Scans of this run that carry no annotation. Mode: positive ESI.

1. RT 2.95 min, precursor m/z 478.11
114.0915,2.01;313.0336,15.27;314.0406,17.65;315.0447,4.48;330.0364,24.37;
331.0397,6.88;345.0600,100.00;346.0633,36.35;347.0658,4.45

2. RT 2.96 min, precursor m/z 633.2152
114.0915,9.42;151.0389,13.20;190.0235,67.33;191.0338,12.96;307.0779,8.28;
335.0735,38.09;351.0690,7.27;353.0848,7.87;409.1097,7.36;633.2149,100.00

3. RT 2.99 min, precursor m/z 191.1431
107.0857,29.27;109.1013,59.47;121.1012,26.78;131.0854,31.54;133.1010,31.23;
135.0803,63.23;145.1008,14.88;149.1326,13.61;173.1322,38.77;191.1427,100.00

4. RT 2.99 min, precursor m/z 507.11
131.0491,45.19;161.0594,17.03;163.0751,23.41;181.0856,31.03;189.0907,57.71;
194.0935,15.86;206.0934,23.68;345.0235,20.62;360.0470,100.00;375.0705,70.80

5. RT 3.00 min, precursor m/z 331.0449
253.0121,2.40;271.0233,15.33;299.0181,100.00;300.0222,11.60;315.0093,7.62;
316.0206,52.05;317.0236,3.98;331.0442,59.13

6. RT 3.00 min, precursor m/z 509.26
114.0914,54.98;131.0490,81.01;161.0595,32.25;163.0752,46.92;181.0856,56.01;
189.0908,100.00;190.0939,20.42;194.0935,28.56;195.1007,16.09;206.0933,29.91

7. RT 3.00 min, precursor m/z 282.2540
60.0562,100.00;69.0702,9.41;79.0545,3.49;81.0702,55.71;95.0858,10.97;
128.1180,82.96;129.1216,2.53;137.1319,6.79;282.2526,30.25

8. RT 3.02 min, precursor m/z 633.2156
65.8883,6.01;114.0914,18.16;151.0388,10.59;153.0181,11.31;190.0232,67.29;
307.0784,7.40;335.0734,34.81;353.0835,8.84;409.1100,8.20;633.2140,100.00

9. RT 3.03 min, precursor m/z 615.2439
114.0913,23.22;153.0543,68.02;181.0493,39.87;253.0847,26.98;281.1170,21.77;
313.1065,41.77;327.1218,100.00;331.1521,23.99;341.1369,24.62;359.1485,37.65

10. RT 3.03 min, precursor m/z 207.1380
69.0340,21.08;71.0497,71.00;109.0648,21.02;121.0647,23.35;123.0804,23.30;
137.0959,100.00;149.0958,32.96;163.1116,53.66;184.9688,26.25;207.1376,24.44

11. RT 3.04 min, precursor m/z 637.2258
114.0914,7.85;127.0389,6.92;153.0179,100.00;161.1321,4.58;171.0281,11.85;
379.1131,4.71;382.1385,6.90;394.1378,9.55;397.1257,13.54;412.1486,27.39

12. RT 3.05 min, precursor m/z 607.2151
114.0914,14.83;363.1191,5.50;379.1135,12.66;381.1315,6.76;382.1381,18.98;
394.1379,27.25;397.1247,34.45;411.1405,9.12;412.1486,100.00;413.1516,11.94

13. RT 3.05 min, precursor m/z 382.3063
60.0562,100.00;69.0703,12.51;71.0496,13.24;81.0703,23.79;93.0701,13.05;
107.0856,12.00;114.0912,13.15;135.1167,23.07;212.1753,87.55;382.3056,56.15

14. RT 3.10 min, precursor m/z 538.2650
105.0701,5.34;133.0647,10.60;161.0595,37.79;165.0909,3.64;178.0621,2.37;
181.0860,2.46;192.0780,3.54;193.0857,100.00;194.0895,6.41;209.0807,2.98

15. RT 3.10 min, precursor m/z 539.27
105.0701,5.92;133.0647,12.38;161.0595,40.77;162.0629,6.65;165.0909,4.64;
181.0857,3.49;192.0779,3.51;193.0857,100.00;194.0891,20.28;209.0804,2.93

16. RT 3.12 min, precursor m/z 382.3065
69.0703,17.66;72.0562,16.82;93.0702,22.40;107.0857,19.38;120.1020,21.79;
144.1129,13.27;162.1236,64.60;230.1861,100.00;314.2437,15.77;382.3061,93.07

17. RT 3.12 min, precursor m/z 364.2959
60.0562,100.00;81.0702,22.88;93.0701,59.23;95.0857,11.82;107.0857,42.82;
109.1013,10.88;135.1169,26.07;194.1652,50.34;212.1755,29.10;364.2950,28.22

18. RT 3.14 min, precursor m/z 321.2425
81.0703,79.00;93.0702,62.21;95.0857,100.00;107.0856,91.89;109.1014,61.33;
119.0854,55.18;121.1011,90.53;133.1009,63.87;135.1166,70.41;151.1114,57.62

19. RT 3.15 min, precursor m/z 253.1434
93.0702,8.53;97.0287,6.42;107.0860,9.61;109.1014,7.43;119.0856,8.22;
123.0441,100.00;147.0800,11.15;161.1321,19.14;171.1169,9.32;189.1267,16.15

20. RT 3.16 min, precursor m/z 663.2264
114.0916,12.90;181.0498,19.47;190.0235,100.00;276.0966,49.07;307.0799,14.51;
319.1150,25.05;335.0738,59.86;409.1107,27.71;633.2115,17.52;663.2247,56.49

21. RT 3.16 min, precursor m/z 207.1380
95.0858,14.16;105.0701,14.94;119.0856,18.76;123.0441,100.00;133.1013,13.61;
147.0803,21.64;161.1323,53.08;189.0907,16.05;189.1273,18.46;207.1374,16.13

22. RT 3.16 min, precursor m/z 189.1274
69.0340,18.54;105.0701,22.20;119.0856,29.81;133.1011,21.97;143.0853,20.21;
147.0802,75.29;161.0959,51.22;161.1321,26.71;171.1165,27.15;189.1272,100.00

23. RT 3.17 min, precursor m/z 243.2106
81.0703,21.56;95.0858,27.83;107.0857,22.96;119.0856,25.17;147.1167,22.24;
159.1166,25.27;173.1324,27.98;187.1478,32.47;201.1636,22.19;243.2105,100.00

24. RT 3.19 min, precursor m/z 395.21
85.0287,4.62;96.0810,2.15;98.0967,86.87;99.0998,3.28;182.1537,14.14;
187.1478,20.52;233.1532,100.00;234.1565,7.92;311.1167,44.68;312.1204,3.78

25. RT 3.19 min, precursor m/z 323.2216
81.0703,100.00;95.0858,84.67;107.0858,48.51;119.0857,61.67;121.1012,73.34;
133.1012,49.19;137.0960,44.14;145.1010,85.89;163.1114,57.76;227.1791,56.45

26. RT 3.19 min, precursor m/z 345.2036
69.0818,1.15;114.0918,9.61;199.9045,1.38;313.0352,10.02;330.0366,12.09;
345.2033,100.00

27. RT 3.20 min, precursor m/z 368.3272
60.0563,100.00;72.0561,8.05;81.0703,67.43;82.0736,3.92;95.0858,13.60;
137.1324,13.95;196.1805,5.52;214.1911,44.95;215.1942,3.59;368.3266,32.81

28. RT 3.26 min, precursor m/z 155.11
67.0548,4.13;71.0497,2.46;71.0861,4.85;72.9377,51.56;85.0288,3.85;
90.9481,17.05;95.0859,9.41;109.1014,4.68;113.9638,100.00;131.9742,27.15

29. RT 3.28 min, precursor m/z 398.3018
64.0913,45.43;84.0813,55.62;98.0968,74.46;114.0915,47.66;200.1392,90.87;
252.2070,54.54;268.2015,79.20;296.2327,100.00;340.2586,34.13;366.2754,46.19

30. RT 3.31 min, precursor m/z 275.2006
81.0703,40.50;91.0545,43.12;95.0858,38.55;105.0701,79.39;107.0857,36.04;
119.0856,60.06;121.0648,52.10;133.1011,95.90;147.1167,68.65;275.2002,100.00

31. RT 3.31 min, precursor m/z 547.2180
153.0180,15.12;187.1479,20.85;233.1534,100.00;234.1564,8.29;395.2060,6.15

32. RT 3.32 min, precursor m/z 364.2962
60.0563,100.00;81.0703,62.60;93.0702,26.42;95.0858,17.08;107.0856,14.78;
114.0914,12.92;128.1180,19.15;196.1806,28.78;210.1600,54.00;364.2959,44.60

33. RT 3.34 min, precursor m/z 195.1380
67.0548,53.37;79.0547,28.00;81.0703,100.00;91.0546,32.67;93.0702,66.80;
95.0858,48.68;107.0857,28.22;133.1011,43.85;135.1167,58.89;149.1324,27.37

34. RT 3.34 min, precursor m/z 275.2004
81.0703,41.85;91.0545,43.36;93.0701,35.67;95.0858,30.05;105.0701,68.75;
107.0857,35.47;119.0856,63.96;133.1011,100.00;147.1167,53.91;275.2002,56.54

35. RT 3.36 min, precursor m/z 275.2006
81.0703,41.48;91.0546,36.94;93.0702,33.18;95.0858,32.93;105.0701,63.87;
107.0857,33.89;119.0856,61.33;133.1011,100.00;147.1166,51.56;275.2003,73.78

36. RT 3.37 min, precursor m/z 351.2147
67.0547,36.77;69.0704,23.80;71.0861,25.61;81.0703,32.71;93.0702,34.28;
95.0858,31.25;107.0858,27.64;109.1013,20.03;180.1019,21.97;351.2138,100.00

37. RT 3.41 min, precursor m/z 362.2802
60.0562,67.87;69.0340,34.57;81.0703,31.86;93.0702,54.74;107.0856,72.75;
109.0650,54.10;151.1116,92.97;210.1598,38.94;344.2701,29.49;362.2798,100.00

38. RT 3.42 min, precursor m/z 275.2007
81.0703,47.90;91.0547,44.63;93.0701,34.20;95.0860,38.40;105.0701,67.19;
107.0856,32.52;119.0856,71.34;133.1012,92.72;147.1168,72.12;275.2001,100.00

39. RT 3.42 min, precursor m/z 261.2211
81.0703,52.29;95.0858,100.00;109.1013,41.53;121.1013,46.00;123.1169,44.12;
135.1168,55.22;147.1167,40.80;149.1323,51.12;243.2106,65.19;261.2212,98.58

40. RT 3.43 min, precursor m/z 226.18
81.0703,72.02;83.0860,75.98;93.0703,43.95;95.0858,63.09;97.1014,52.69;
107.0858,47.92;121.1013,57.18;163.1479,53.42;180.1745,100.00;226.1804,33.89

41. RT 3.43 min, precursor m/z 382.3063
60.0563,95.41;69.0705,44.21;72.0562,90.82;81.0704,78.12;107.0857,43.53;
140.1180,41.50;212.1752,40.14;230.1861,74.90;246.1810,74.90;382.3062,100.00

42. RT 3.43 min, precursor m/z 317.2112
95.0858,35.94;107.0859,24.72;111.0807,100.00;119.0856,37.92;121.1013,22.95;
123.0805,75.73;133.1011,31.88;147.1167,38.28;299.2000,37.67;317.2107,38.62

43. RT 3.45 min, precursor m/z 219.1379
69.0704,81.20;91.0546,44.31;93.0701,32.96;95.0858,52.20;103.0546,35.25;
117.0700,98.39;131.0854,78.52;163.0753,44.78;173.1323,100.00;219.1378,60.45

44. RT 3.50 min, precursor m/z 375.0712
342.0367,20.52;345.0233,11.18;360.0471,100.00;361.0505,8.62;375.0704,14.27

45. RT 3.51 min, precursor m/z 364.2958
60.0562,27.29;69.0703,18.77;81.0703,15.04;93.0702,26.83;112.0870,13.39;
135.1166,18.18;180.1492,37.65;238.1907,19.78;306.2535,100.00;364.2949,57.81

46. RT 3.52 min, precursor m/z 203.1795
81.0703,33.20;95.0858,50.78;105.0700,28.66;107.0857,32.40;109.1013,35.50;
119.0855,21.17;133.1010,23.47;147.1166,62.65;161.1323,21.91;203.1791,100.00

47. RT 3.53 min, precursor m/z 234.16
145.1011,34.56;146.1043,7.91;173.0959,21.29;187.1479,15.62;188.1514,4.81;
190.0987,10.18;191.1051,5.91;215.1428,34.78;216.1463,11.78;234.1567,100.00

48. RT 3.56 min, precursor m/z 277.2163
67.0547,52.39;79.0547,48.34;81.0703,67.14;93.0702,100.00;95.0858,53.96;
105.0701,32.86;107.0857,64.65;121.1013,45.02;135.1167,50.15;277.2158,59.38

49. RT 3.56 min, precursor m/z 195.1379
67.0548,50.10;79.0546,26.88;81.0703,100.00;91.0545,30.18;93.0702,64.55;
95.0858,43.46;107.0857,34.45;133.1010,38.23;135.1167,62.40;149.1321,26.15

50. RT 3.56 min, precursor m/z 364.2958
59.0498,12.95;60.0563,100.00;69.0704,13.46;81.0703,24.33;93.0702,35.84;
111.0806,50.59;144.1130,10.78;196.1806,35.72;212.1754,16.09;364.2956,29.00

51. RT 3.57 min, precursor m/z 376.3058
69.0704,78.06;81.0704,100.00;93.0702,54.71;114.0916,70.42;119.0853,61.62;
181.0318,56.63;358.1577,58.15

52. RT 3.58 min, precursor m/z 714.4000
229.0518,6.24;245.0469,30.20;257.0830,11.19;266.0580,7.36;267.0675,100.00;
268.0713,6.05;271.0629,8.51;285.0781,36.38;349.1459,50.83;367.1565,30.25

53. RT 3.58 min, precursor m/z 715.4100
229.0523,6.51;245.0469,38.11;257.0833,11.92;267.0675,100.00;268.0704,13.21;
271.0622,7.45;285.0780,41.89;349.1459,43.58;350.1495,10.16;367.1566,26.81

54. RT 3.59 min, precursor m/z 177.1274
79.0547,10.78;81.0703,17.47;93.0702,26.05;107.0858,12.18;117.0700,11.44;
131.0855,14.10;133.1011,25.98;149.1325,13.39;159.1167,38.79;177.1272,100.00

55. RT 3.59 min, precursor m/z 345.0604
285.0392,11.85;301.0336,4.13;312.0258,3.15;313.0340,100.00;314.0388,14.73;
315.0128,10.66;329.0291,7.09;330.0367,90.58;331.0398,7.47;345.0602,75.44

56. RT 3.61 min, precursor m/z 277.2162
67.0548,53.03;79.0547,45.65;81.0703,62.21;93.0702,100.00;95.0859,52.54;
97.0651,89.01;107.0857,66.02;121.1012,49.15;135.1167,44.12;277.2158,73.10

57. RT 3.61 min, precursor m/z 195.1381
67.0548,49.95;79.0547,29.32;81.0704,100.00;91.0546,32.35;93.0703,65.67;
95.0859,41.65;107.0857,34.25;133.1012,43.77;135.1168,69.92;159.1168,27.00

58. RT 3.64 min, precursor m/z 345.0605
285.0387,11.60;301.0339,3.34;312.0258,3.78;313.0337,100.00;314.0389,12.82;
315.0133,10.99;329.0274,5.58;330.0364,89.84;331.0399,8.00;345.0600,74.85

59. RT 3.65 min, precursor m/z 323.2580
60.0562,46.88;81.0702,67.53;95.0857,56.05;109.1012,40.09;121.1012,52.83;
135.1167,44.95;137.1323,100.00;149.1324,39.84;161.1322,76.90;179.1427,47.05

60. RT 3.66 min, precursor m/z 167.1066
79.0546,49.63;81.0703,54.64;93.0702,95.21;97.0286,83.98;111.0442,100.00;
121.0648,55.08;121.1011,83.64;131.0854,81.49;149.0959,85.45;167.1064,88.53

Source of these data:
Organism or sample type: Euphorbiaceae
Instrument: Q-Exactive Plus
Preparation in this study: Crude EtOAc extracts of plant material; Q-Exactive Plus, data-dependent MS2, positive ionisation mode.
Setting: New Caledonia
Method: Q-Exactive Plus, ddMS2, positive mode
Extract: ethyl acetate
Material: plant crude extract
Dataset: New Caledonian Euphorbiaceae part1
Accession: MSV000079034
